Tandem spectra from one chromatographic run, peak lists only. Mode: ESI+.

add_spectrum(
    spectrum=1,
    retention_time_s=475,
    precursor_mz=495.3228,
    mz=[87.041, 89.059, 98.981, 101.059, 145.076, 163.075, 187.091, 285.104, 295.201, 299.798, 309.197, 311.291, 335.841, 343.221, 346.188, 356.017, 371.734, 374.315, 379.249, 466.368, 493.353, 495.322],
    ab=[150, 78, 199, 95, 98, 65, 72, 111, 65, 75, 75, 343, 91, 193, 78, 111, 78, 82, 75, 69, 202, 999]
)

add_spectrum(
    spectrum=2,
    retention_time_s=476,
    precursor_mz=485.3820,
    mz=[81.066, 95.086, 98.102, 173.151, 183.208, 211.146, 215.054, 231.201, 233.168, 245.097, 277.195, 313.277, 408.295, 412.222, 423.202, 429.276, 438.223, 443.255, 465.226, 468.684, 483.332, 485.376],
    ab=[45, 57, 69, 52, 50, 67, 62, 72, 76, 57, 48, 52, 60, 45, 52, 64, 52, 52, 55, 50, 122, 999]
)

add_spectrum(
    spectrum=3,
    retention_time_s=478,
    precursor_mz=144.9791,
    mz=[121.965, 131.961, 144.980],
    ab=[999, 269, 357]
)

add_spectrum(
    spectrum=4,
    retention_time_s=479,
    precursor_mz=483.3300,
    mz=[83.053, 87.042, 117.086, 145.086, 148.121, 155.146, 205.184, 207.124, 228.234, 259.885, 273.964, 321.258, 419.324, 445.315, 448.465, 463.166, 480.538, 481.261, 481.316, 481.357, 483.332],
    ab=[75, 56, 86, 47, 53, 49, 51, 60, 51, 45, 56, 49, 39, 45, 36, 36, 56, 94, 43, 109, 999]
)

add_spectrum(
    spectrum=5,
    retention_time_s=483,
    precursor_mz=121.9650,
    mz=[121.964, 122.096],
    ab=[999, 63]
)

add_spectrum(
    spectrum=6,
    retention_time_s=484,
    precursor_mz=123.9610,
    mz=[121.963, 123.964],
    ab=[138, 999]
)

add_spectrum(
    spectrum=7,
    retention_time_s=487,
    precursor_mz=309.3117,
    mz=[84.089, 109.099, 125.131, 131.959, 137.131, 239.234, 252.272, 256.873, 268.300, 270.289, 291.303, 309.314],
    ab=[333, 296, 284, 197, 222, 234, 271, 247, 296, 247, 271, 999]
)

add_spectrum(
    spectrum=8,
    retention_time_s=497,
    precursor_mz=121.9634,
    mz=[121.965],
    ab=[999]
)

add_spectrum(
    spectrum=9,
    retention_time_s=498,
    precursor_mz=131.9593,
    mz=[85.867, 86.094, 101.011, 121.965, 131.957],
    ab=[58, 280, 81, 999, 156]
)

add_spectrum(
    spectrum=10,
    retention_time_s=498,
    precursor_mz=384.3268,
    mz=[83.081, 87.043, 130.064, 141.121, 168.025, 181.156, 219.117, 238.109, 241.196, 270.326, 320.304, 338.347, 339.346, 339.392, 384.327],
    ab=[74, 97, 54, 82, 68, 62, 62, 57, 71, 54, 48, 170, 116, 77, 999]
)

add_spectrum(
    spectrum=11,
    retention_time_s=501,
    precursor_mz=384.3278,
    mz=[165.872, 202.214, 248.980, 304.075, 309.235, 326.334, 328.228, 338.334, 339.337, 341.197, 342.803, 368.395, 382.320, 382.440, 384.331],
    ab=[48, 37, 39, 44, 54, 44, 37, 226, 39, 83, 52, 33, 39, 83, 999]
)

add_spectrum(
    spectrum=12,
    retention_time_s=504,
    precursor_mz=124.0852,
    mz=[100.949, 124.086],
    ab=[26, 999]
)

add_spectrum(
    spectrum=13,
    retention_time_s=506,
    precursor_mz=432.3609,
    mz=[98.983, 109.101, 116.995, 124.084, 133.087, 149.092, 151.082, 152.086, 164.079, 167.074, 176.086, 189.088, 191.047, 191.103, 192.108, 205.119, 252.183, 301.091, 357.957, 406.363, 411.473, 432.359],
    ab=[999, 44, 64, 53, 58, 73, 47, 121, 62, 47, 66, 115, 73, 540, 69, 46, 44, 47, 58, 58, 58, 411]
)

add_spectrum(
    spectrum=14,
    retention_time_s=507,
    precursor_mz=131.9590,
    mz=[86.095, 107.952, 121.965, 123.963, 131.959],
    ab=[106, 41, 999, 39, 387]
)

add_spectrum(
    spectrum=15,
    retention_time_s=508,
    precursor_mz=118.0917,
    mz=[95.014],
    ab=[999]
)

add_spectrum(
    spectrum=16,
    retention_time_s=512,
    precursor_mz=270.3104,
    mz=[81.031, 85.101, 97.088, 170.977, 195.171, 268.251, 270.314],
    ab=[47, 96, 70, 32, 55, 55, 999]
)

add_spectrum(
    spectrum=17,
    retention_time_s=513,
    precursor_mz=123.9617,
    mz=[83.059, 115.963, 123.963],
    ab=[86, 29, 999]
)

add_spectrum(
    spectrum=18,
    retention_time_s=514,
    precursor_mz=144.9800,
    mz=[121.965, 131.960, 144.981],
    ab=[999, 274, 307]
)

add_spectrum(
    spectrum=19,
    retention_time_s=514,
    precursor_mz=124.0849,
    mz=[105.951, 112.002, 124.086],
    ab=[25, 38, 999]
)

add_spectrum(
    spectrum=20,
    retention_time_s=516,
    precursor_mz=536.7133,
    mz=[81.031, 87.042, 97.107, 101.102, 117.088, 175.134, 176.089, 182.946, 186.124, 210.183, 213.105, 215.143, 223.065, 281.294, 282.281, 283.279, 301.320, 387.227, 417.384, 433.355, 482.494, 533.925],
    ab=[170, 79, 84, 115, 107, 123, 105, 92, 270, 81, 89, 155, 113, 194, 999, 155, 81, 81, 84, 81, 89, 84]
)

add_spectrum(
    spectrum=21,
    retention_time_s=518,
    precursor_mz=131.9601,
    mz=[86.094, 89.941, 112.016, 121.965, 122.972, 131.961],
    ab=[139, 32, 32, 999, 48, 154]
)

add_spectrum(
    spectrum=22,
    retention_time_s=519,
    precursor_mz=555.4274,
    mz=[87.043, 99.084, 121.100, 133.100, 135.120, 177.110, 189.012, 209.186, 217.057, 223.053, 265.213, 266.998, 282.278, 291.233, 295.277, 309.275, 473.278, 507.368, 509.357, 553.375, 553.521, 555.426],
    ab=[52, 33, 28, 31, 29, 24, 29, 28, 31, 24, 24, 26, 41, 27, 27, 24, 36, 33, 25, 58, 28, 999]
)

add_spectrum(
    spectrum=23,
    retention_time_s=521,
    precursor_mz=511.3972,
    mz=[81.030, 97.096, 98.981, 155.141, 157.119, 203.126, 252.272, 256.263, 267.169, 282.058, 296.269, 345.077, 363.212, 379.804, 481.812, 493.373, 508.537, 508.589, 509.422, 509.491, 509.553, 511.400],
    ab=[28, 32, 28, 34, 47, 30, 32, 31, 28, 30, 36, 44, 31, 35, 36, 44, 41, 53, 30, 56, 33, 999]
)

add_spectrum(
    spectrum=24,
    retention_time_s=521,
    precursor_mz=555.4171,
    mz=[87.036, 89.058, 99.079, 117.096, 158.118, 191.178, 206.133, 222.158, 268.219, 277.217, 280.271, 297.084, 301.206, 324.216, 373.309, 381.055, 501.386, 539.256, 552.048, 552.516, 553.359, 553.850],
    ab=[568, 681, 999, 908, 613, 500, 795, 613, 522, 590, 545, 840, 522, 500, 795, 545, 500, 545, 999, 659, 817, 590]
)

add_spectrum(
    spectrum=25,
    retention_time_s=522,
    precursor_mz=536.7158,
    mz=[81.031, 99.082, 115.077, 117.090, 146.112, 157.105, 175.129, 185.105, 186.124, 195.801, 203.124, 215.145, 233.175, 259.850, 281.290, 282.280, 283.276, 299.305, 371.160, 465.360, 471.799, 535.002],
    ab=[102, 200, 159, 586, 129, 105, 250, 119, 257, 105, 115, 102, 129, 166, 244, 999, 291, 291, 112, 115, 129, 125]
)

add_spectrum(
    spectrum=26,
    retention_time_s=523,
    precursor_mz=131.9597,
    mz=[80.939, 86.096, 121.965, 123.966, 131.959],
    ab=[33, 135, 999, 73, 306]
)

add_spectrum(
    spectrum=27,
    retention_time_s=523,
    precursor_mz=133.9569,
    mz=[89.059, 92.947, 123.963, 124.966, 133.957],
    ab=[44, 34, 999, 38, 197]
)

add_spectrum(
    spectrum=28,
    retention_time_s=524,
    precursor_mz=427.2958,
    mz=[83.086, 87.039, 109.095, 110.063, 164.977, 165.087, 175.132, 187.150, 196.142, 234.117, 246.156, 279.176, 315.174, 319.310, 330.145, 353.836, 358.321, 415.768, 421.975, 425.251, 425.287, 425.457],
    ab=[824, 549, 750, 575, 475, 674, 799, 974, 575, 724, 600, 899, 425, 425, 425, 475, 649, 799, 649, 500, 774, 999]
)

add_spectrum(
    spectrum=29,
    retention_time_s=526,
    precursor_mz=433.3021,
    mz=[98.982, 116.993, 140.024, 145.092, 167.069, 178.997, 179.998, 190.903, 194.993, 195.998, 197.011, 198.954, 214.983, 215.001, 251.071, 267.181, 281.114, 291.193, 350.299, 351.185, 377.228, 433.296],
    ab=[999, 91, 59, 53, 89, 157, 127, 49, 121, 110, 51, 59, 51, 70, 68, 55, 91, 51, 51, 57, 55, 335]
)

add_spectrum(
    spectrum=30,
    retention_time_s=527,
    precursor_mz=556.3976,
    mz=[81.030, 87.042, 99.080, 101.094, 117.091, 124.089, 137.830, 139.075, 146.110, 164.039, 175.132, 186.122, 233.172, 244.163, 265.185, 282.273, 291.213, 447.296, 487.314, 553.353, 553.874, 554.427],
    ab=[501, 118, 138, 138, 999, 144, 124, 118, 236, 130, 472, 253, 544, 190, 127, 130, 262, 109, 118, 222, 190, 317]
)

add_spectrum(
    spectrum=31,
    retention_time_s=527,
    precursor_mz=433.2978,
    mz=[98.983, 116.999, 119.080, 178.998, 180.977, 182.981, 190.904, 194.994, 197.009, 198.987, 210.990, 213.003, 214.987, 215.998, 229.003, 229.997, 281.113, 283.079, 351.188, 416.210, 431.328, 433.298],
    ab=[999, 55, 32, 71, 71, 43, 53, 71, 79, 40, 69, 80, 41, 36, 31, 35, 46, 46, 49, 31, 38, 323]
)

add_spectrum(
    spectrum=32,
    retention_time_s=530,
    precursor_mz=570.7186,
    mz=[81.029, 87.042, 99.078, 115.078, 117.087, 134.070, 149.132, 175.135, 176.141, 186.125, 203.127, 215.006, 253.037, 282.269, 364.838, 469.324, 475.143, 490.002, 526.487, 568.586, 569.209, 570.718],
    ab=[201, 73, 76, 76, 97, 67, 67, 100, 85, 122, 76, 107, 122, 91, 128, 76, 70, 82, 97, 110, 70, 999]
)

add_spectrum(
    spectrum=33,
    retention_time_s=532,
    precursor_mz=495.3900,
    mz=[80.970, 98.983, 116.993, 157.118, 203.124, 208.916, 262.167, 267.170, 282.822, 313.813, 318.800, 329.029, 375.190, 378.325, 435.357, 436.356, 450.243, 457.335, 493.224, 493.535],
    ab=[36, 999, 38, 34, 33, 40, 32, 112, 33, 31, 31, 38, 40, 31, 102, 104, 37, 44, 61, 76]
)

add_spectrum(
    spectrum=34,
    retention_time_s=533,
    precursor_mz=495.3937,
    mz=[98.982, 116.996, 119.082, 257.142, 267.173, 268.162, 269.303, 283.178, 351.186, 357.163, 375.239, 408.780, 414.327, 435.311, 435.361, 437.366, 450.986, 457.338, 485.822, 493.216, 493.309, 493.552],
    ab=[999, 49, 39, 39, 167, 39, 36, 48, 55, 35, 36, 35, 33, 33, 374, 67, 51, 124, 35, 74, 33, 70]
)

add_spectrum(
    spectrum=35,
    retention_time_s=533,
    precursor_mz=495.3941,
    mz=[87.043, 98.983, 99.076, 109.100, 116.993, 162.906, 190.897, 267.172, 284.183, 374.815, 375.212, 435.362, 436.362, 441.798, 457.079, 457.347, 473.264, 477.812, 478.297, 493.220, 493.373, 493.523],
    ab=[95, 999, 38, 39, 147, 33, 42, 268, 49, 33, 33, 297, 86, 34, 38, 221, 34, 44, 43, 39, 38, 67]
)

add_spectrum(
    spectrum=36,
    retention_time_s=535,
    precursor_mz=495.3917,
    mz=[98.983, 116.988, 159.066, 267.171, 268.171, 292.094, 329.097, 435.360, 436.370, 448.384, 457.339, 493.548],
    ab=[999, 53, 41, 229, 34, 33, 37, 175, 43, 32, 171, 75]
)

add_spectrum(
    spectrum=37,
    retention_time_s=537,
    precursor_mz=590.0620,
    mz=[81.029, 99.078, 123.992, 215.142, 254.179, 283.250, 309.323, 310.307, 331.740, 334.238, 355.070, 431.264, 556.387, 559.035, 583.401, 583.521, 586.912, 587.063, 587.311, 587.550, 588.561, 590.065],
    ab=[91, 85, 82, 100, 121, 88, 185, 346, 164, 128, 94, 109, 85, 164, 112, 85, 103, 94, 128, 264, 109, 999]
)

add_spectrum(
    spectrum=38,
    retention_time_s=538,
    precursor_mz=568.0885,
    mz=[101.092, 115.073, 117.090, 123.110, 146.108, 175.131, 176.137, 222.918, 233.173, 234.181, 254.287, 281.295, 282.279, 283.281, 300.314, 309.334, 310.309, 327.335, 349.263, 565.571, 565.979, 566.578],
    ab=[102, 146, 726, 81, 125, 372, 83, 81, 146, 83, 83, 162, 715, 176, 99, 187, 999, 120, 257, 356, 90, 257]
)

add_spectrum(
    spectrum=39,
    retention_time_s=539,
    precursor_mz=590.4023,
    mz=[117.090, 145.084, 173.152, 175.128, 186.124, 215.141, 233.173, 254.141, 267.169, 273.197, 305.872, 309.324, 310.311, 311.319, 327.343, 334.241, 495.328, 545.849, 587.543, 588.387, 588.539, 590.402],
    ab=[409, 111, 141, 129, 175, 135, 163, 105, 108, 166, 114, 111, 298, 138, 141, 154, 105, 123, 418, 224, 105, 999]
)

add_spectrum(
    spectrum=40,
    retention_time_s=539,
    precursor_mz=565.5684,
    mz=[84.044, 117.089, 146.114, 149.100, 151.150, 175.131, 233.172, 234.183, 281.294, 282.280, 283.283, 299.300, 309.329, 310.311, 311.314, 312.318, 327.301, 327.341, 328.339, 562.316, 563.379, 565.572],
    ab=[78, 358, 95, 70, 70, 222, 173, 70, 234, 789, 132, 107, 187, 939, 247, 105, 76, 175, 90, 90, 82, 999]
)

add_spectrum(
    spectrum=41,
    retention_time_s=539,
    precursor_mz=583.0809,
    mz=[75.040, 81.028, 117.086, 155.107, 155.142, 186.119, 209.165, 244.159, 247.827, 280.262, 282.299, 302.214, 308.298, 313.201, 371.245, 372.233, 389.265, 389.836, 479.329, 561.372, 581.445, 581.530],
    ab=[447, 947, 973, 421, 434, 447, 486, 644, 395, 999, 631, 644, 737, 644, 973, 473, 447, 408, 500, 421, 473, 408]
)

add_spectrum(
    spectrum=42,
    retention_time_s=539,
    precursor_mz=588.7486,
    mz=[81.030, 117.092, 146.111, 157.104, 175.132, 186.119, 208.202, 215.148, 233.174, 265.197, 267.168, 310.309, 324.138, 349.131, 402.948, 439.265, 527.365, 543.357, 545.793, 561.357, 585.435, 585.493],
    ab=[999, 268, 352, 305, 583, 509, 315, 796, 287, 259, 675, 324, 305, 315, 259, 259, 555, 287, 259, 370, 352, 500]
)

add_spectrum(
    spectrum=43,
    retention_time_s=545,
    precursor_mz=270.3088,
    mz=[103.965, 113.130, 152.099, 188.154, 215.115, 239.108, 252.168, 253.197, 254.216],
    ab=[999, 500, 724, 500, 425, 475, 799, 524, 574]
)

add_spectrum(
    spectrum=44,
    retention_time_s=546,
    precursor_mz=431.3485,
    mz=[81.069, 98.983, 116.992, 163.108, 165.089, 167.071, 168.073, 206.133, 219.140, 267.169, 365.320, 429.243, 429.276, 429.316, 429.380, 431.343],
    ab=[39, 999, 59, 39, 112, 33, 34, 33, 31, 89, 30, 34, 53, 134, 119, 89]
)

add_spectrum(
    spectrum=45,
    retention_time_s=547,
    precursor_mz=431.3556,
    mz=[85.100, 98.982, 113.135, 119.078, 120.990, 135.082, 151.073, 165.094, 167.073, 180.981, 194.117, 206.048, 429.045, 429.286, 429.321, 429.366, 431.349],
    ab=[67, 999, 32, 32, 38, 42, 39, 102, 40, 37, 38, 34, 36, 190, 97, 61, 220]
)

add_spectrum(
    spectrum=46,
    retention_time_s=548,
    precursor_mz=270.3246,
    mz=[128.069, 141.094, 153.092, 157.006, 176.086, 213.145, 226.209, 250.972],
    ab=[714, 785, 606, 571, 892, 678, 678, 999]
)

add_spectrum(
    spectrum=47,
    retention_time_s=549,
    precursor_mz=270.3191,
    mz=[231.146, 233.761],
    ab=[999, 999]
)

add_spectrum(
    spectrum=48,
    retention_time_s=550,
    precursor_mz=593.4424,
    mz=[81.030, 99.078, 117.091, 157.100, 175.133, 186.123, 191.132, 215.149, 218.911, 244.159, 273.182, 309.337, 310.309, 311.311, 327.338, 485.340, 590.406, 590.487, 590.579, 591.307, 591.410, 591.492],
    ab=[256, 286, 999, 170, 392, 174, 112, 300, 106, 235, 177, 136, 511, 218, 140, 106, 501, 153, 194, 119, 123, 106]
)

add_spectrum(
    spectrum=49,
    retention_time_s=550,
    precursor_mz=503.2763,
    mz=[87.045, 169.078, 184.894, 333.015, 343.287, 387.280, 399.238, 412.265, 454.193, 457.273, 465.246, 484.282, 486.399, 488.440, 501.326, 501.367, 503.282],
    ab=[47, 39, 59, 79, 96, 59, 52, 71, 69, 142, 69, 52, 39, 49, 189, 243, 999]
)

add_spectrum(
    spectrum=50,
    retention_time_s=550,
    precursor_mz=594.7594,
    mz=[81.030, 87.045, 99.080, 117.090, 137.098, 149.136, 166.127, 175.133, 176.137, 186.124, 215.142, 221.154, 233.173, 234.179, 244.167, 291.212, 310.316, 311.304, 349.261, 360.252, 389.266, 574.490],
    ab=[186, 100, 133, 999, 128, 119, 203, 866, 130, 189, 316, 122, 314, 214, 289, 339, 325, 189, 119, 111, 194, 105]
)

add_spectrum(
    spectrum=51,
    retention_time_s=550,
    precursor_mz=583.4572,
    mz=[81.030, 87.044, 117.090, 146.117, 165.087, 170.195, 175.131, 248.156, 249.075, 261.134, 264.238, 349.260, 433.276, 506.342, 515.196, 559.878, 563.375, 580.254, 581.255, 581.326, 581.402, 583.460],
    ab=[138, 124, 342, 128, 133, 162, 138, 138, 133, 152, 143, 152, 195, 143, 176, 171, 147, 247, 171, 128, 185, 999]
)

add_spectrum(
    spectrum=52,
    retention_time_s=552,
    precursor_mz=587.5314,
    mz=[87.044, 101.093, 115.071, 117.089, 121.103, 159.115, 175.131, 193.138, 233.175, 248.204, 248.868, 280.199, 291.209, 307.305, 309.224, 311.264, 336.072, 459.505, 558.007, 584.448, 585.484, 586.018],
    ab=[63, 57, 130, 999, 65, 55, 445, 59, 225, 57, 67, 59, 57, 67, 65, 69, 83, 65, 79, 67, 110, 87]
)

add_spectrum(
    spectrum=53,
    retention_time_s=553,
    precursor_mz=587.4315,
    mz=[87.034, 108.085, 115.073, 117.087, 118.092, 137.102, 165.911, 166.125, 175.130, 198.909, 204.152, 210.121, 233.174, 241.947, 250.851, 259.157, 391.003, 407.281, 518.592, 585.045, 585.389, 585.458],
    ab=[187, 512, 412, 780, 375, 194, 175, 262, 999, 200, 637, 169, 756, 162, 169, 175, 212, 175, 225, 187, 175, 237]
)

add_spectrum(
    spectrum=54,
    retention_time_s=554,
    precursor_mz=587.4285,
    mz=[87.040, 101.098, 108.083, 117.090, 137.107, 146.111, 173.111, 175.132, 200.122, 204.153, 215.129, 222.874, 232.126, 233.173, 253.192, 292.216, 334.262, 348.106, 352.245, 551.536, 560.429, 585.398],
    ab=[180, 92, 167, 711, 210, 320, 108, 999, 135, 116, 89, 86, 86, 678, 83, 83, 108, 86, 92, 92, 100, 116]
)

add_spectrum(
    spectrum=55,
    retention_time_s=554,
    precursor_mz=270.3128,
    mz=[82.071, 156.019, 268.267, 270.313],
    ab=[41, 58, 27, 999]
)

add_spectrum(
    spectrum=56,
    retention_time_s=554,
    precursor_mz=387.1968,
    mz=[83.088, 97.064, 97.096, 99.115, 133.057, 175.940, 185.110, 209.006, 233.152, 247.243, 249.166, 250.097, 283.159, 298.091, 338.341, 341.193, 342.203, 385.219, 385.257, 385.290, 387.200],
    ab=[37, 63, 41, 55, 35, 47, 49, 59, 45, 47, 67, 47, 100, 37, 37, 165, 67, 41, 203, 197, 999]
)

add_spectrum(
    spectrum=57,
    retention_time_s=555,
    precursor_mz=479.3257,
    mz=[87.043, 98.983, 141.016, 142.947, 204.150, 218.086, 267.174, 281.818, 312.288, 373.073, 435.357, 436.358, 476.278, 479.328],
    ab=[75, 999, 34, 34, 34, 32, 84, 31, 49, 34, 135, 38, 36, 423]
)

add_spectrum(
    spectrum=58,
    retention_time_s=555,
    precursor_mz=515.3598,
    mz=[84.043, 87.037, 98.982, 175.129, 190.904, 199.054, 211.099, 255.125, 256.263, 268.837, 283.261, 385.341, 398.826, 435.353, 494.020, 499.360, 512.353, 512.388, 512.512, 513.335, 513.512, 515.352],
    ab=[187, 52, 291, 57, 57, 60, 57, 62, 62, 60, 87, 57, 55, 179, 75, 65, 80, 70, 95, 65, 117, 999]
)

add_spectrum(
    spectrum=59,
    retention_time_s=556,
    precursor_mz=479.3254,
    mz=[98.983, 110.104, 116.956, 116.992, 131.037, 133.087, 231.069, 267.177, 268.175, 282.284, 283.172, 291.160, 309.109, 311.137, 317.128, 421.083, 435.363, 436.358, 436.385, 476.398, 477.274, 479.321],
    ab=[999, 39, 41, 56, 67, 73, 41, 84, 150, 64, 41, 43, 54, 58, 43, 71, 127, 80, 64, 60, 43, 475]
)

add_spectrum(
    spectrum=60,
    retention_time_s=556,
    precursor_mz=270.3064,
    mz=[124.068, 196.172, 227.256, 228.152],
    ab=[851, 666, 814, 999]
)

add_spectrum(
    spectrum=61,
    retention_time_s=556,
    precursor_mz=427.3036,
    mz=[165.080, 205.194, 211.059, 231.874, 240.151, 241.964, 300.082, 352.750, 365.228, 367.980, 381.267, 407.187, 410.290, 412.675, 425.165, 425.210, 425.294, 425.365, 425.448, 427.302],
    ab=[45, 59, 65, 43, 50, 56, 68, 70, 68, 45, 50, 45, 61, 47, 43, 81, 68, 81, 63, 999]
)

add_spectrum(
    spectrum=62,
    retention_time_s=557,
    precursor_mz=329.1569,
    mz=[207.122, 263.889, 265.248, 283.123, 283.150, 283.282, 310.306, 316.063, 327.175, 327.216, 327.254, 327.340, 329.157],
    ab=[82, 44, 46, 61, 135, 61, 76, 44, 48, 38, 101, 36, 999]
)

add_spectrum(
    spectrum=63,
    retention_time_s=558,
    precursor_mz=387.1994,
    mz=[148.120, 149.021, 169.184, 187.037, 196.041, 217.058, 218.973, 220.970, 236.110, 283.149, 317.197, 339.346, 341.195, 342.199, 385.000, 385.211, 385.252, 385.286, 387.198],
    ab=[42, 47, 53, 68, 53, 49, 34, 85, 47, 62, 42, 53, 221, 40, 36, 45, 431, 210, 999]
)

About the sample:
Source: Homo sapiens
MS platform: maXis impact HD
Extract: 90% ethanol-water
Material: stool (fecal swab)
Method: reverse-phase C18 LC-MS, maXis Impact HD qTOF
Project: American Gut Phase 1 - Metabolomics
Repository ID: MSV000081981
